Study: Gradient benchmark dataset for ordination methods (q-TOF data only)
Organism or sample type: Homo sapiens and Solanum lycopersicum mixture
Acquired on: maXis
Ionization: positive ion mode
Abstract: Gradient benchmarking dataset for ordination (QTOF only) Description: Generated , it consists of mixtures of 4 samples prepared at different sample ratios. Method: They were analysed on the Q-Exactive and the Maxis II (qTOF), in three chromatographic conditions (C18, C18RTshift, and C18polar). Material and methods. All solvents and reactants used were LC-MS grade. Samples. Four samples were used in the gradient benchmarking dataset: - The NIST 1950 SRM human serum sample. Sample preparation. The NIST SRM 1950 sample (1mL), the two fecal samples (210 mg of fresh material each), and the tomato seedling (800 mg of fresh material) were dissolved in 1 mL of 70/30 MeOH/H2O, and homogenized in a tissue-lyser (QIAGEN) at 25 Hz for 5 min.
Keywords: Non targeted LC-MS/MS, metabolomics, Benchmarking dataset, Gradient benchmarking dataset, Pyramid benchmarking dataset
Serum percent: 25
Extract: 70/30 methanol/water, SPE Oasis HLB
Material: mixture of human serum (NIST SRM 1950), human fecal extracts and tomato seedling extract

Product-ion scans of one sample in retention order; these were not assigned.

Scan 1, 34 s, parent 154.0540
**very strong (>50%)** 108.045
**strong (15-50%)** 80.051 136.039
**medium (4-15%)** 109.050 154.052 92.053 152.074
**weak (<4%)** 97.012 137.049 135.033 94.070 113.967

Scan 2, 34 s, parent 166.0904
**very strong (>50%)** 103.056 120.082
**strong (15-50%)** 91.056
**medium (4-15%)** 121.086 105.064 92.059 118.065 119.070 104.058 164.107 102.050 122.063 106.068

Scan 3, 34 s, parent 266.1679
**very strong (>50%)** 123.045
**strong (15-50%)** 222.114 112.113 122.072
**medium (4-15%)** 124.049 177.057 149.061 165.052 163.040 117.036 123.075 137.059 84.084 145.027 136.066 135.051 129.144 105.039
**weak (<4%)** 223.123 202.108 130.122 175.077 144.053 81.048 133.060 150.057 145.066 120.082 129.106 193.097 132.081 112.086 124.086 174.092 200.132 150.080

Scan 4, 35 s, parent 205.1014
**very strong (>50%)** 118.066 146.063 144.081 143.073
**strong (15-50%)** 132.082 117.059 115.052 170.062 142.066
**medium (4-15%)** 91.053 130.064 119.070 188.076 159.094 147.064 116.062 160.096 131.072 143.051 166.949 149.067 155.061 132.056 97.023 145.080 133.085 185.009 144.046
**weak (<4%)** 188.040

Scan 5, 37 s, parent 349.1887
**very strong (>50%)** 349.187
**strong (15-50%)** 247.064
**medium (4-15%)** 257.041 248.070 127.047 215.025 255.023 139.037 207.115 227.025 243.937 259.065 263.910 205.053 175.030 256.032 173.022 311.102 166.071 195.108 247.926 283.109 203.963 137.021 241.119

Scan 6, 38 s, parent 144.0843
**very strong (>50%)** 115.055 144.081
**strong (15-50%)** 117.064 91.055 142.066 116.056 103.056 127.051
**medium (4-15%)** 129.057 118.062 128.062 130.062 119.073

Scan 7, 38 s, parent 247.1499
**very strong (>50%)** 146.062 118.066
**strong (15-50%)** 188.070 144.081 143.073
**medium (4-15%)** 147.065 170.065 142.066 119.072 145.085 117.073 91.056 117.060
**weak (<4%)** 189.076 247.151 146.025 128.065 187.117 115.053 144.111 132.083 190.122 130.132

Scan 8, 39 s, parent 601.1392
**very strong (>50%)** 601.134
**strong (15-50%)** 449.083 279.026
**medium (4-15%)** 139.043 311.051 313.071 431.075 257.050 391.075 297.034 451.085 127.038 337.202
**weak (<4%)** 347.047 450.084 303.014 120.076

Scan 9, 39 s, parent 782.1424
**very strong (>50%)** 144.082
**strong (15-50%)** 622.029
**medium (4-15%)** 145.085 161.107
**weak (<4%)** 623.034 143.076

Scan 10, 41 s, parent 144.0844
**very strong (>50%)** 144.080 115.055 117.059
**strong (15-50%)** 91.055 116.061 142.067 127.057
**medium (4-15%)** 126.046 118.066 89.039 128.050 103.056 129.057 92.058 90.046 104.054
**weak (<4%)** 134.061 140.055 102.050

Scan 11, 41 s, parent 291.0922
**very strong (>50%)** 139.040 123.045
**strong (15-50%)** 147.046 161.061
**medium (4-15%)** 207.067 119.049 189.057 165.058 111.048 179.073 140.044 115.057 124.048 163.043 159.046 204.107
**weak (<4%)** 177.058 139.003 289.172 144.083 135.042 171.060 145.056 245.116 146.063 137.060 178.061 117.063 216.101 102.094 227.071 98.063 181.054 137.025 151.071 188.100

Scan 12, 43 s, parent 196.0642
**very strong (>50%)** 138.067 108.045 136.043
**strong (15-50%)** 178.053 110.073 107.049
**medium (4-15%)** 80.050 139.071 123.043 154.074 137.046 135.047
**weak (<4%)** 136.011 135.033 136.078

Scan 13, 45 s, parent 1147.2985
**very strong (>50%)** 585.138 586.141
**medium (4-15%)** 273.075 587.142 291.093
**weak (<4%)** 313.062 274.077 303.091 433.097 753.163 276.072 295.075

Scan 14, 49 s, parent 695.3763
**very strong (>50%)** 222.112 293.189
**strong (15-50%)** 622.033 223.120 457.222
**medium (4-15%)** 693.350 236.132 602.029 221.134 294.191 257.047 531.322 513.301 87.048 458.237 678.343 677.346

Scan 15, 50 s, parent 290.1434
**very strong (>50%)** 168.103
**strong (15-50%)** 105.034 150.093
**medium (4-15%)** 290.140 169.107 119.049 91.055 272.132 124.113 122.099 135.068
**weak (<4%)** 107.072 140.079 96.081 163.081 242.101 203.119 199.099 273.105 186.097 100.078 83.053 110.077 115.959 136.077 83.075 139.040

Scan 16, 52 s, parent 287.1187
**very strong (>50%)** 168.103 243.087 172.087 105.035
**strong (15-50%)** 287.115 216.082 173.107 198.068 216.112 150.092
**medium (4-15%)** 244.102 198.104 122.096 201.100 119.050 169.107 158.082 269.110 263.908 132.084 174.118 245.114 79.054 117.072 121.110 272.128 107.075 91.057 264.906 190.098 127.058 200.086

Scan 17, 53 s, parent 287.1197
**very strong (>50%)** 172.088 243.090 168.104 173.108
**strong (15-50%)** 216.077 105.034 198.067 244.107 145.078 216.113
**medium (4-15%)** 119.053 200.082 174.112 198.101 150.095 157.080 217.077 170.075 263.910 218.097 171.095 122.100 189.100 147.092 131.076 244.063 158.078 140.069 272.132 285.165 269.128 94.064 161.099 104.986 136.908 173.056

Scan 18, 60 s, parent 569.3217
**very strong (>50%)** 569.315
**medium (4-15%)** 490.010
**weak (<4%)** 433.035 364.071 539.999 86.096 343.978 567.287 186.961

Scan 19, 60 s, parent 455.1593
**very strong (>50%)** 199.076
**strong (15-50%)** 239.070 107.050 200.082
**medium (4-15%)** 255.062 181.066 361.109 339.222
**weak (<4%)** 211.086 349.105 251.075 198.066 163.045 252.960 332.104 127.070 197.059

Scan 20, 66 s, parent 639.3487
**very strong (>50%)** 602.020
**strong (15-50%)** 222.113 293.189 639.345 219.147 291.168 582.014
**medium (4-15%)** 150.093 110.097 603.027 518.007 562.010 220.148 223.113 455.981 622.032 293.092 622.324 291.133 440.260 520.004 258.198 619.978 540.014 393.968 563.016 453.992 621.326 320.153 306.203 338.220 536.002 541.009

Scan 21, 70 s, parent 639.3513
**very strong (>50%)** 222.114 602.019
**strong (15-50%)** 293.185 219.152 294.191 582.012 621.338 457.283
**medium (4-15%)** 150.091 165.057 603.033 517.995 150.074 222.075 220.160 440.254 291.175 561.973 538.011 258.196 387.045 537.956 439.267 292.174 604.027 223.120 440.228

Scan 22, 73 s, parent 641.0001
**very strong (>50%)** 602.024 222.114 639.347 293.186
**strong (15-50%)** 219.152 291.173 603.024 517.997
**medium (4-15%)** 294.186 110.100 150.094 601.959 542.004 582.014 440.259 149.053 617.969 637.960 621.324 562.015 457.279 439.269 401.208 455.984 191.160 622.016 599.957 223.113 412.269 349.192 639.247 455.204 339.211 258.195 581.936 279.169

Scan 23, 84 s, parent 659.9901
**very strong (>50%)** 657.365 658.369
**strong (15-50%)** 602.027
**medium (4-15%)** 187.161 251.097

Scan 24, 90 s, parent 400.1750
**very strong (>50%)** 221.109 133.970
**strong (15-50%)** 115.961 247.931 222.113 331.956 311.951
**medium (4-15%)** 151.982 339.223 269.940 247.125 117.959 271.918 355.959 333.946 158.119 227.997 254.919 149.983 96.991 203.973 353.203 194.975 393.972 332.946 159.977 122.004 238.974 120.047 353.947 375.972 131.963 112.089 134.972 168.007 113.966

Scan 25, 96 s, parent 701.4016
**very strong (>50%)** 701.392
**strong (15-50%)** 644.009 622.033
**medium (4-15%)** 602.025 252.089 259.130 123.002 645.023

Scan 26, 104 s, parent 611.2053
**very strong (>50%)** 303.087
**strong (15-50%)** 304.090 153.018
**medium (4-15%)** 177.057 195.031 263.059 171.031 301.076 219.030 303.039 179.037 343.081 129.040 177.038 245.033 330.116 155.137 305.096 608.305
**weak (<4%)** 241.040 340.228 365.023

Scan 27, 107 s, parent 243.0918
**very strong (>50%)** 172.088 198.067 216.077
**strong (15-50%)** 243.088 170.071 173.092 157.065
**medium (4-15%)** 155.052 200.084 183.046 103.055 217.081 145.079 199.067 143.062 146.079 118.066 153.045 199.037
**weak (<4%)** 130.041 130.066 182.072 104.055 216.025 226.064 91.058 170.017 174.029

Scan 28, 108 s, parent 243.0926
**very strong (>50%)** 198.069 172.088 216.079
**strong (15-50%)** 243.089 170.073 145.078
**medium (4-15%)** 173.090 200.082 130.065 217.080 199.071 118.066 157.070 197.084 103.053 171.072
**weak (<4%)** 146.083 116.052 143.062 104.058 199.041 190.101 199.102 226.081 131.074 158.066 183.045 155.048 225.075 175.093 171.043 182.071 129.050 218.091 159.046 219.093

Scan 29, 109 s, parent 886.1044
**very strong (>50%)** 265.070 644.011
**strong (15-50%)** 266.075
**medium (4-15%)** 884.497 643.958 861.900 109.081 400.095

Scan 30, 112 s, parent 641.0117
**very strong (>50%)** 602.024
**strong (15-50%)** 603.024 542.002 582.002 518.008
**medium (4-15%)** 455.984 562.010 87.994 637.992 538.008 617.960 104.107 311.945 322.211 562.988 124.080

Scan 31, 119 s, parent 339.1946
**very strong (>50%)** 164.072 136.076
**strong (15-50%)** 165.075
**medium (4-15%)** 124.070 137.084 164.029 182.083 140.068 285.123 126.095 165.048

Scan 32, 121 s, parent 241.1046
**very strong (>50%)** 199.089 181.078
**strong (15-50%)** 154.066
**medium (4-15%)** 182.081 200.085 168.059 80.052 105.028 230.122 103.054

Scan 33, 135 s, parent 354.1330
**very strong (>50%)** 210.039 253.079
**strong (15-50%)** 221.108 211.040 279.095
**medium (4-15%)** 209.032 254.083 247.124 222.111 255.074
**weak (<4%)** 212.037 183.029 280.103 202.113 177.061 227.066 281.100 215.025 129.067 213.053 310.134 110.093 331.212 157.998 268.114 105.065 196.928

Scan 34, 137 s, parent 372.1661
**very strong (>50%)** 176.084
**strong (15-50%)** 148.053
**medium (4-15%)** 148.088 247.932 232.096 177.092 149.053 135.045
**weak (<4%)** 206.969 269.939 353.960 352.159 274.931 331.960 186.959 229.923 271.941 291.912 313.964 118.981 249.956 209.088 165.008 83.982 332.930 234.984 168.000 270.210

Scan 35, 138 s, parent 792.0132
**very strong (>50%)** 263.141
**strong (15-50%)** 110.073 310.142 264.140
**medium (4-15%)** 155.082 311.136 213.087 312.153 464.217 729.934 111.079 711.918 527.743 263.105 350.144 166.091 372.165 283.138 322.152 262.134 382.187 540.008 400.200 156.084 136.078 280.146 492.221 253.095 731.925 120.083 367.154 655.287 209.109 349.182 622.021 238.154

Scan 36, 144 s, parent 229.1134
**very strong (>50%)** 186.105
**strong (15-50%)** 159.092 229.111 201.113
**medium (4-15%)** 187.090 157.079 171.080 118.068 132.080 175.093 146.965 174.106 160.104 172.084 203.942 215.086 135.945 151.044 123.082

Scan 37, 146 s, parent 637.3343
**very strong (>50%)** 344.172
**strong (15-50%)** 343.166 602.010 345.174
**medium (4-15%)** 469.247 389.091 582.023 518.008 622.039 120.067 149.063 470.273 232.985 371.097

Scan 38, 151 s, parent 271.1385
**very strong (>50%)** 207.081 179.086 225.093
**strong (15-50%)** 131.051 178.081 107.050 181.069 210.071 131.087 182.072 208.088 141.070
**medium (4-15%)** 103.056 146.072 105.075 206.068 212.082 195.084 115.055 194.071 144.059 183.079 121.066 177.069 220.088 224.083 197.098 129.068 165.071 202.077 226.097 169.072 166.075 237.094 167.085 180.101

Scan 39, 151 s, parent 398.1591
**very strong (>50%)** 253.080
**strong (15-50%)** 221.109 279.097 210.038
**medium (4-15%)** 254.084 172.097 133.970 255.076 115.962 247.120 222.113 146.080 211.042
**weak (<4%)** 280.097 393.971 373.969 375.967 353.957 103.042 247.934 332.938 96.082 337.213 248.124 131.979 239.066 177.010 331.947 319.190 182.055 329.960 262.086 270.066 324.153 380.122 249.074

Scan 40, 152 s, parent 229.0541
**very strong (>50%)** 157.066
**strong (15-50%)** 185.060 128.063 184.053
**medium (4-15%)** 158.068 129.070 131.049 139.057 155.062 173.062 186.064 168.058 103.057 145.068 195.055
**weak (<4%)** 115.057 127.055 200.049 130.078 156.059 183.042 201.057 144.058 183.080 104.062 169.063 118.943 172.051 174.068 167.051 113.042 154.967 129.046 105.032 132.057 136.952
